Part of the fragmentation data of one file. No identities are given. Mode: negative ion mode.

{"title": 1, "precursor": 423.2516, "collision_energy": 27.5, "x": [78.9577,110.9842,167.0108,185.0214,255.2326,256.2361,423.2502], "ab": [15,10,10,3,100,9,17]}

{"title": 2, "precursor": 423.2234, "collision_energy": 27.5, "x": [55.0176,57.0332,59.0125,71.0125,73.0282,83.0126,85.0282,87.0074,89.0232,99.0076,101.0232,113.0233,131.0338,159.0290,161.0446,291.1812,292.1848,423.2232], "ab": [6,4,34,53,26,12,28,3,12,11,53,22,3,4,20,100,8,94]}

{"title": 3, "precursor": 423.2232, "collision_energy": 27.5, "x": [55.0176,57.0332,59.0125,71.0125,73.0282,83.0125,85.0282,89.0231,95.0126,99.0075,101.0232,113.0232,131.0339,143.0341,159.0290,161.0446,291.1812,292.1848], "ab": [4,3,34,40,18,10,25,5,2,8,51,17,27,3,4,22,100,8]}

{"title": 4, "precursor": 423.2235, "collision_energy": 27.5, "x": [55.0176,59.0125,71.0125,73.0281,83.0126,85.0282,89.0231,99.0076,101.0232,113.0233,135.0652,143.1068,159.0290,161.0446,291.1811,292.1849,297.1188,423.2232], "ab": [6,47,80,37,17,37,19,15,76,30,10,19,6,26,100,7,19,93]}

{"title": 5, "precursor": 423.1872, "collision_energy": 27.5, "x": [59.0125,71.0125,85.0283,87.0439,89.0232,101.0232,113.0232,119.0339,139.1117,161.0448,179.0553,183.1019,201.1125,202.1152,225.1126,243.1223,255.1227], "ab": [100,9,4,55,10,8,11,8,9,2,2,2,82,4,10,2,2]}

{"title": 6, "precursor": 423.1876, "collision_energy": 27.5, "x": [59.0125,71.0125,73.0282,85.0283,89.0232,96.9590,101.0234,113.0232,119.0340,120.9955,125.0962,169.0862,181.1222,199.1334,243.1236,244.1266,423.1871], "ab": [20,12,69,3,9,2,6,4,3,5,10,8,4,16,100,6,27]}

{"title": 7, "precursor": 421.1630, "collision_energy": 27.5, "x": [59.0125,61.9872,71.0126,73.0282,89.0232,101.0231,108.0203,109.0238,125.0227,142.0356,151.0385,152.0104,152.1575,153.0157,164.0490,331.6973,381.3583,421.1635], "ab": [37,10,18,14,12,13,30,10,11,9,12,25,10,10,10,10,9,100]}

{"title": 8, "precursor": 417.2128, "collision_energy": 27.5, "x": [59.0125,69.3126], "ab": [100,4]}

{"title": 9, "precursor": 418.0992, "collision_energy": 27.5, "x": [61.9870,175.0392], "ab": [100,7]}

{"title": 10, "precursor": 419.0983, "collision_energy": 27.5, "x": [59.0125,108.0205,109.0289,121.0285,151.0390,152.0105,153.0184,419.0981], "ab": [4,100,13,5,2,55,19,63]}

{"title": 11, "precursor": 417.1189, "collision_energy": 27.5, "x": [59.0125,96.9920,121.0284,134.0363,146.0364,149.0236,153.0547,159.0443,164.0468,189.0548,193.0499,297.0761,297.1244,311.0922,325.0717,340.0954,355.1187,417.1192], "ab": [8,8,14,17,6,12,6,8,8,8,7,6,8,11,13,8,9,100]}

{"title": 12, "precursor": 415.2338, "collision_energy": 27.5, "x": [59.0125,71.0125,72.9918,73.0282,83.0125,85.0282,87.0075,89.0231,95.0127,99.0076,101.0232,113.0232,119.0339,131.0340,159.0290,161.0446,221.0659,415.2341], "ab": [87,100,6,20,10,31,10,53,7,9,68,42,24,10,7,33,15,24]}

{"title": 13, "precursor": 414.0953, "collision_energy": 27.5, "x": [59.0125,71.0125,85.0283,93.0333,101.0232,111.0442,155.0342,173.0446,191.0554,215.0420,224.0473,245.0525,246.0413,251.1650,252.1683,324.0654,333.0686,403.0955], "ab": [8,5,7,7,3,3,3,6,38,15,100,6,4,5,7,3,5,3]}

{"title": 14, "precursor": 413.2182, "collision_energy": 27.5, "x": [55.0176,59.0125,71.0125,73.0282,83.0126,85.0282,89.0231,95.0126,99.0076,101.0232,113.0233,149.0962,159.0290,161.0446,173.0447,215.1438,251.1649,413.2176], "ab": [7,88,100,32,15,49,9,8,12,77,41,14,11,57,8,6,33,38]}

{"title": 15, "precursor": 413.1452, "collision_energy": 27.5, "x": [59.0125,71.0125,73.0282,83.0126,85.0282,101.0232,113.0232,119.0491,132.0206,133.0287,134.0363,149.0600,160.0157,161.0217,175.0392,176.0426,193.0499,413.1449], "ab": [5,8,3,2,4,5,2,3,19,6,14,2,85,5,100,6,17,69]}

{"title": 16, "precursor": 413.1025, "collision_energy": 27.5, "x": [161.0234,174.0316,175.0392,187.0391,224.0472,225.0546,239.0708,340.0734,355.0607,366.0526,379.0605,380.0682,383.0556,384.0625,385.0684,395.0918,398.0781,413.1028], "ab": [29,4,5,23,12,5,21,3,6,7,3,4,43,35,7,17,4,100]}

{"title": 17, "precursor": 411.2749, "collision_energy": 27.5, "x": [54.9785,59.0125,78.9575,152.9948,153.0549,229.2009,231.1757,257.1541,351.1951,357.0429,379.1905,397.2843], "ab": [5,100,10,10,8,7,35,9,9,5,11,5]}

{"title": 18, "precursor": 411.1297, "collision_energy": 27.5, "x": [59.0125,71.0125,72.9918,134.0365,135.0290,175.0393,176.0475,177.0915,187.0759,201.0916,202.0625,205.0870,219.1024,231.1024,249.1127,293.1031,331.0465,411.1272], "ab": [37,17,86,23,54,33,19,39,39,37,18,30,25,42,54,100,23,50]}

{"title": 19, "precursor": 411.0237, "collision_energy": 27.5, "x": [71.0125,79.9560,80.9638,96.9588,125.0233,138.9697,169.0134,222.9910,241.0020,242.0049,331.0674,411.0236], "ab": [2,3,3,99,15,10,29,2,100,3,5,98]}

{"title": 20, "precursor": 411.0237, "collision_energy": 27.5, "x": [71.0126,79.9561,80.9639,96.9588,125.0233,138.9695,169.0133,241.0019,242.0051,331.0667,411.0237], "ab": [3,4,3,100,15,8,25,71,2,3,55]}

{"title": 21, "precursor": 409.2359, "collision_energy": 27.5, "x": [59.0126,78.9577,96.9685,152.9949,171.0056,255.2330,409.2355], "ab": [2,73,7,100,3,3,14]}

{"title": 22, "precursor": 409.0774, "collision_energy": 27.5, "x": [59.0125,69.0332,71.0125,87.0074,89.0231,101.0232,131.0492,174.0313,175.0391,176.0425,179.0553,202.0265,203.0342,204.0375,217.0502,246.0164,247.0244,409.0770], "ab": [10,4,6,2,6,3,6,52,100,5,4,49,41,4,4,8,4,13]}

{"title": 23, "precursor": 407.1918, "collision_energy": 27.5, "x": [59.0125,71.0126,73.0281,75.0076,85.0282,89.0231,101.0232,113.0234,120.9955,161.0446,259.0719,274.0112,275.0200,287.1034,313.0822,331.0918,347.1709,407.1861], "ab": [100,13,5,5,5,6,13,5,5,7,4,4,8,7,9,5,30,4]}

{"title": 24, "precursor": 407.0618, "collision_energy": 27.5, "x": [59.0125,190.0264,203.0338,218.0215,229.0137,243.0413,257.0088,257.0544,259.0718,271.0719,274.0119,275.0196,276.0238,287.1038,313.0829,331.0932,375.0836,407.0617], "ab": [16,10,4,9,9,5,14,4,8,5,41,77,5,15,19,13,5,100]}

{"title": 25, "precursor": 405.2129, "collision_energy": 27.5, "x": [55.0175,59.0125,71.0125,73.0281,83.0126,85.0282,85.0646,89.0231,95.0127,99.0076,101.0232,113.0233,119.0339,155.1432,181.1586,199.1333,225.1490,405.2127], "ab": [2,26,18,3,3,8,2,10,2,3,14,7,5,6,2,15,4,100]}

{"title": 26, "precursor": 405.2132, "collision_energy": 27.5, "x": [59.0125,69.0333,71.0125,85.0282,89.0232,93.0333,97.0283,101.0232,107.0127,113.0232,119.0339,125.0234,151.0027,153.0183,153.1277,242.0580,243.0657,405.2116], "ab": [71,25,52,11,37,16,16,26,14,16,17,40,30,8,9,38,29,100]}

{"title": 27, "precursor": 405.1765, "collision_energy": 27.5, "x": [59.0125,71.0126,75.0074,89.0232,99.0440,135.0288,181.1228,207.1381,209.1175,225.1129,225.1474,227.1284,228.1320,269.1390,272.0327,287.1500,288.1535,405.1761], "ab": [100,3,3,3,2,7,4,3,8,13,4,42,3,8,6,96,7,49]}

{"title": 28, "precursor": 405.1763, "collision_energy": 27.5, "x": [59.0125,71.0125,72.9917,73.0282,85.0280,87.0074,89.0231,98.0235,101.0231,113.0233,119.0338,120.9953,143.1066,161.0443,179.0557,183.1021,225.1119,243.1603], "ab": [100,65,9,8,13,6,60,10,37,26,26,7,7,9,9,11,8,12]}

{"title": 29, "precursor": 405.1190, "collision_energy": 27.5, "x": [59.0125,69.0332,79.0175,95.0126,97.0283,107.0127,108.0210,123.0077,125.0233,136.0156,151.0027,153.0184,163.0392,177.0184,242.0581,243.0654,297.0607,405.1185], "ab": [9,55,15,7,33,47,9,12,65,7,71,18,10,12,100,58,18,17]}

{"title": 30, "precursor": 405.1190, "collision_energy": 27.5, "x": [59.0125,69.0332,79.0175,95.0126,97.0283,107.0127,108.0210,123.0077,125.0233,136.0156,151.0027,153.0184,163.0392,177.0184,242.0581,243.0654,297.0607,405.1185], "ab": [9,55,15,7,33,47,9,12,65,7,71,18,10,12,100,58,18,17]}

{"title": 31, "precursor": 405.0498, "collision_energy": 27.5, "x": [79.9560,96.9589,119.0492,120.0525,163.0392,164.0425,241.0020,242.0053,405.0493], "ab": [3,21,100,5,70,4,68,2,11]}

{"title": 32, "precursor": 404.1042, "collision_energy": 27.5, "x": [61.9870], "ab": [100]}

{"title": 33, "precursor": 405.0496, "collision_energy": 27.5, "x": [61.9870,79.9560,96.9589,119.0491,120.0526,163.0392,164.0426,241.0020,405.0456], "ab": [2,3,18,100,4,62,3,42,4]}

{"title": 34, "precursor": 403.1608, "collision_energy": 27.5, "x": [59.0125,71.0125,72.9917,73.0282,85.0282,89.0231,101.0235,135.0441,179.1066,197.1175,223.0956,237.0920,241.1078,253.0875,281.0803,283.1186,299.0923,343.1442], "ab": [100,26,15,10,12,12,14,17,9,49,14,12,70,11,13,24,15,35]}

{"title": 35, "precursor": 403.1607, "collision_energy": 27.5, "x": [59.0125,71.0125,72.9917,115.0024,132.0444,176.0343,190.0504,227.0824,227.1285,239.1183,253.0617,283.1087,287.1499,288.1533,309.0875,327.0983,343.0818,371.0881], "ab": [59,9,7,8,8,11,9,6,28,8,11,24,100,8,14,29,8,21]}

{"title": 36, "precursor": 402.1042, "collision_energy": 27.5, "x": [59.0124,61.9870,71.0125,85.0282,89.0234,101.0230,159.0442,270.1066,339.1091], "ab": [4,100,4,2,3,3,13,3,2]}

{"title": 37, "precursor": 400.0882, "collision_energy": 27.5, "x": [59.0125,61.9870,71.0127,175.0396], "ab": [3,100,2,2]}

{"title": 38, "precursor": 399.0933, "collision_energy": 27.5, "x": [57.0332,59.0124,61.9870,71.0125,72.9918,83.0126,85.0282,87.0440,101.0234,111.0076,129.0182,134.0360,165.0396,173.0448,189.1124,193.0493,205.0347,223.0456], "ab": [20,7,8,9,6,10,100,5,7,27,37,12,8,12,5,9,24,18]}

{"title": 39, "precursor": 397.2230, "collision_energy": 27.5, "x": [55.0175,57.0332,59.0125,71.0125,72.9918,73.0281,83.0126,85.0282,87.0074,89.0231,95.0126,99.0075,101.0232,113.0232,119.0339,159.0288,161.0446,397.2226], "ab": [7,6,65,88,6,28,18,41,5,37,7,13,100,38,21,7,26,60]}

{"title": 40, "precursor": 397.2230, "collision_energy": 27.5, "x": [55.0176,57.0332,59.0125,71.0125,72.9918,73.0281,83.0126,85.0282,89.0231,95.0126,99.0076,101.0232,113.0233,119.0339,143.0338,159.0290,161.0446,397.2226], "ab": [7,7,68,91,5,31,17,42,36,7,11,100,38,21,6,7,27,61]}

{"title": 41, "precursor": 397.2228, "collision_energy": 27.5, "x": [57.0332,58.0046,59.0125,71.0125,72.9918,73.0282,83.0125,85.0282,89.0231,95.0126,99.0074,101.0232,113.0233,119.0339,143.0337,161.0446,177.1276,179.0552], "ab": [18,5,82,100,6,15,6,29,67,6,7,51,39,29,5,14,14,7]}

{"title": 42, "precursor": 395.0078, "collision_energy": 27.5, "x": [65.0020,93.0332,97.0283,121.0285,139.0388,149.0234,149.9952,165.0184,183.0292,193.0136,243.0295,255.0293,271.0247,272.0325,300.0270,315.0509,316.0542,395.0080], "ab": [11,3,9,28,5,8,3,70,5,26,5,4,5,7,5,100,8,9]}

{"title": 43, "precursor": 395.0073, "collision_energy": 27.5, "x": [65.0020,89.0018,93.0333,97.0282,109.0281,121.0284,149.0236,149.9948,151.0028,165.0184,193.0137,243.0297,271.0249,272.0307,300.0274,315.0510,316.0542,395.0073], "ab": [8,2,4,6,2,25,2,2,3,56,5,4,12,2,10,100,9,6]}

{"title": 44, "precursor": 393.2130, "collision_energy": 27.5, "x": [59.0125,71.0125,101.0232,125.0232,161.0441,169.0139,232.0613,259.9958,261.0037,333.1911], "ab": [100,4,3,2,2,4,2,6,2,5]}

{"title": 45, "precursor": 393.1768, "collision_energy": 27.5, "x": [58.0047,59.0125,71.0125,72.9918,85.0282,89.0231,99.0075,101.0232,113.0233,119.0339,125.0234,131.0339,143.0339,149.0446,161.0444,169.0134,179.0555,191.0554], "ab": [5,100,75,7,14,100,5,42,24,25,13,48,5,15,6,15,12,19]}

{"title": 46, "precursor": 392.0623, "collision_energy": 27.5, "x": [59.0125,61.9870,73.8972,89.0234,96.9588,100.1369,113.0233,124.0113,262.7923,263.7657,271.0248,283.0236,299.0193,300.0237,313.0707,314.0445,329.0668], "ab": [89,100,5,6,10,5,6,5,5,5,27,12,45,8,11,42,57]}

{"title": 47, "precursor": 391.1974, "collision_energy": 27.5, "x": [59.0125,71.0126,101.0230,161.0446,169.0131,300.9989,331.1754], "ab": [100,4,2,2,2,2,2]}

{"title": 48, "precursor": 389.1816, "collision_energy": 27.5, "x": [59.0125,71.0124,167.1069], "ab": [100,4,39]}

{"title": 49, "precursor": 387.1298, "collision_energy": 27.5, "x": [59.0125,71.0125,72.9918,85.0283,89.0231,93.0332,101.0232,113.0232,119.0338,121.0282,149.0237,161.0443,177.0185,178.0241,192.0421,207.0657,208.0687,387.1287], "ab": [37,21,3,5,23,5,15,8,10,2,4,3,37,2,41,100,6,3]}

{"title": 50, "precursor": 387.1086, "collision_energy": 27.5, "x": [59.0125,71.0125,93.0331,109.0283,123.0441,134.0362,137.0235,146.0363,158.0363,159.0442,173.0596,193.0497,225.1490,281.0816,295.0608,310.0847,325.1065,387.1088], "ab": [16,11,8,8,9,29,15,12,9,19,6,11,10,13,12,11,10,100]}

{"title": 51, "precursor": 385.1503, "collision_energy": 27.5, "x": [59.0125,71.0125,89.0231,101.0232,102.9847,113.0234,125.0237,137.0237,147.0082,153.0914,164.0474,179.1070,190.0263,205.0498,209.0084,223.0605,223.1330,325.0924], "ab": [100,9,5,3,9,3,3,3,3,3,4,9,3,4,7,5,6,4]}

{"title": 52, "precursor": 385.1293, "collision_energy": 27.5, "x": [83.0125,125.0233,137.0233,146.0364,164.0106,165.0184,167.0340,173.0599,174.0312,175.0756,177.0184,179.0342,203.0704,217.0863,229.0863,323.1286,367.1181,385.1290], "ab": [13,75,100,24,34,80,39,19,13,38,14,20,20,16,35,32,77,42]}

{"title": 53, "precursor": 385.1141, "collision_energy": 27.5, "x": [59.0125,71.0125,75.0073,85.0283,87.0074,115.0027,123.0077,174.0161,175.0230,179.0338,190.0270,205.0499,223.0241,223.0599,267.0868,295.0823,325.0919,385.1138], "ab": [8,7,4,8,6,8,11,70,10,5,6,7,4,6,4,11,13,100]}

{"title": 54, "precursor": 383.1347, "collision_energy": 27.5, "x": [59.0125,69.0333,71.0125,73.0283,83.0126,85.0282,87.0076,89.0232,99.0077,101.0232,113.0234,119.0340,135.0441,159.0296,161.0237,161.0447,179.0344,323.1157], "ab": [100,2,24,7,3,9,3,8,5,16,11,3,8,3,3,24,2,6]}

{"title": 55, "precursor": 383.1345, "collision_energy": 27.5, "x": [57.0332,59.0125,71.0125,71.0489,87.0077,96.9589,115.0025,133.0133,161.1326,223.1333,224.1370,267.1236,268.1274,341.1967], "ab": [3,100,22,2,3,2,17,7,2,79,6,37,2,2]}

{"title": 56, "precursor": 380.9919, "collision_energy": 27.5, "x": [63.0228,65.0019,83.0125,107.0126,121.0285,151.0027,163.0029,178.9978,229.0504,273.0402,301.0352,302.0392,380.9929], "ab": [2,4,3,8,9,54,2,24,2,4,100,8,3]}

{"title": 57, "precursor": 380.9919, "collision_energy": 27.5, "x": [59.0125,63.0227,65.0020,83.0126,107.0127,109.0282,121.0284,151.0027,163.0029,169.0132,178.9977,218.0217,245.0452,255.0296,273.0399,301.0351,302.0386,380.9917], "ab": [4,3,5,4,11,2,11,41,2,3,17,4,2,2,3,100,7,5]}

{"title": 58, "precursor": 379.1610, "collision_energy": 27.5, "x": [59.0125,71.0125,72.9918,73.0280,85.0281,89.0231,99.0078,101.0232,113.0232,119.0340,131.0339,143.0342,149.0446,161.0448,179.0553,191.0554,247.1181,379.1610], "ab": [100,82,9,8,17,96,8,43,30,31,47,8,13,11,19,14,16,16]}

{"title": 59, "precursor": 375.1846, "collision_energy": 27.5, "x": [59.0125,63.9611,72.9918,73.9818,74.9897,101.0235,117.9719,135.9826,375.1838], "ab": [7,26,23,6,5,2,18,100,26]}

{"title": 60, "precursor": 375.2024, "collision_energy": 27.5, "x": [59.0125,71.0125,101.0235,315.1813], "ab": [100,2,2,3]}

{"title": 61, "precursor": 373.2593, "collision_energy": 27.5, "x": [57.0332,59.0125,99.0802,129.0909,143.1064,169.1227,183.1383,269.2126,313.2381,373.2591], "ab": [5,82,2,3,3,4,4,2,11,100]}

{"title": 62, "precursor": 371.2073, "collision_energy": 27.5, "x": [55.0176,57.0332,59.0125,71.0125,72.9918,73.0282,83.0126,85.0282,87.0075,89.0232,95.0126,99.0076,101.0232,113.0233,119.0339,159.0291,161.0446,209.1542], "ab": [7,14,45,100,4,26,11,42,4,24,7,11,58,39,10,6,29,18]}

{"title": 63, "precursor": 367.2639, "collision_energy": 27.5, "x": [59.0124,71.0404,133.0651,149.0962,150.0994,205.1592,206.1629,295.1710,328.1679,367.2640], "ab": [2,2,9,98,5,51,5,3,2,100]}

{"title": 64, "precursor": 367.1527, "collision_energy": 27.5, "x": [59.0125,71.0125,125.0235,135.0441,137.0233,149.0234,164.0101,165.0181,175.0025,177.0186,179.0340,190.0261,205.0495,223.0595,229.0861,285.0403,287.0450,323.1278], "ab": [71,36,66,25,77,30,67,67,31,43,24,88,62,27,62,100,41,28]}

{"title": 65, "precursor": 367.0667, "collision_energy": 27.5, "x": [59.0125,67.0176,71.0125,72.9918,83.0125,85.0282,93.0334,101.0232,111.0076,129.0182,134.0365,149.0233,154.9977,164.0468,173.0083,173.0446,223.0607,295.0825], "ab": [14,3,5,4,4,23,5,3,100,5,5,3,15,3,28,11,6,3]}

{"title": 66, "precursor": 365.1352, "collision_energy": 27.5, "x": [59.0125,71.0126,72.0077,74.0233,101.0232,116.0494,142.0650,159.0918,160.0395,186.0548,203.0819,204.0851,365.1349], "ab": [4,2,7,6,3,23,7,8,5,1,60,4,100]}

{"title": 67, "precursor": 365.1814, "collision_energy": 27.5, "x": [58.0045,59.0125,69.0333,71.0125,72.9917,83.0124,85.0281,89.0232,97.0284,101.0232,113.0234,119.0339,135.0439,161.0455,179.0549,185.1176,203.0188,365.1811], "ab": [3,100,5,49,6,4,12,49,5,31,17,25,3,5,3,5,7,85]}

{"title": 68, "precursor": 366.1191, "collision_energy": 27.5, "x": [52.0444,59.0125,61.9870,71.0123,75.0073,97.0285,174.0311,197.1175,235.0604,271.0968,293.0468,294.0537,307.1904,325.2000,348.1440], "ab": [3,19,100,9,5,6,15,5,4,17,6,16,5,6,5]}

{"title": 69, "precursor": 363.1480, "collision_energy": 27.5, "x": [59.0123,63.9610,72.9917,73.9818,74.9896,76.9688,79.9561,87.0074,125.0595,132.9954,135.9823,139.0755,141.0910,151.0060,205.1226,239.1111,257.1212,363.1478], "ab": [3,7,7,7,9,7,7,26,3,20,3,23,22,55,15,4,13,100]}

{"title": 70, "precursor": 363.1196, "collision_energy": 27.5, "x": [59.0124,71.0126,82.0285,83.0124,136.0394,164.0344,194.0452,195.0532,196.0607,202.0267,217.0480,244.0977,245.0457,270.0771,287.1036,288.1064,331.0933,363.1187], "ab": [9,4,38,5,33,42,27,6,27,5,5,8,4,6,100,9,42,6]}

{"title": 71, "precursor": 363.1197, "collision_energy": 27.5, "x": [59.0125,71.0124,82.0285,83.0125,122.0600,136.0394,164.0344,182.0452,194.0451,195.0528,196.0607,244.0979,270.0777,287.1036,288.1074,331.0932,332.0958,363.1183], "ab": [7,4,36,4,5,28,41,4,27,6,24,5,5,100,9,43,4,7]}

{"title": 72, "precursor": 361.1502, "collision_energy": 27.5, "x": [57.0331,59.0125,71.0125,72.9918,73.0282,83.0125,85.0282,89.0231,95.0127,99.0075,101.0232,113.0232,119.0339,155.1068,161.0448,181.0861,317.1605,361.1501], "ab": [8,90,100,7,18,10,36,46,8,9,53,36,17,13,22,7,16,50]}

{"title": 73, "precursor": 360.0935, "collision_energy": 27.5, "x": [59.0125,71.0126,72.9918,108.0208,136.9905,138.0186,139.0217,237.0917,342.0978], "ab": [7,2,3,6,2,100,2,2,4]}

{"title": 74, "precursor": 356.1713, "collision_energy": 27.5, "x": [59.0125,61.9870,121.0282,135.0438,166.0138,191.1071,293.9516,331.2222], "ab": [14,100,20,19,7,6,6,7]}

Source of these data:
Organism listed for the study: Carya illinoinensis
Mass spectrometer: Q Exactive
Project: Reference metabolome of Carya illinoinensis, several tissues, redundant spectra removed
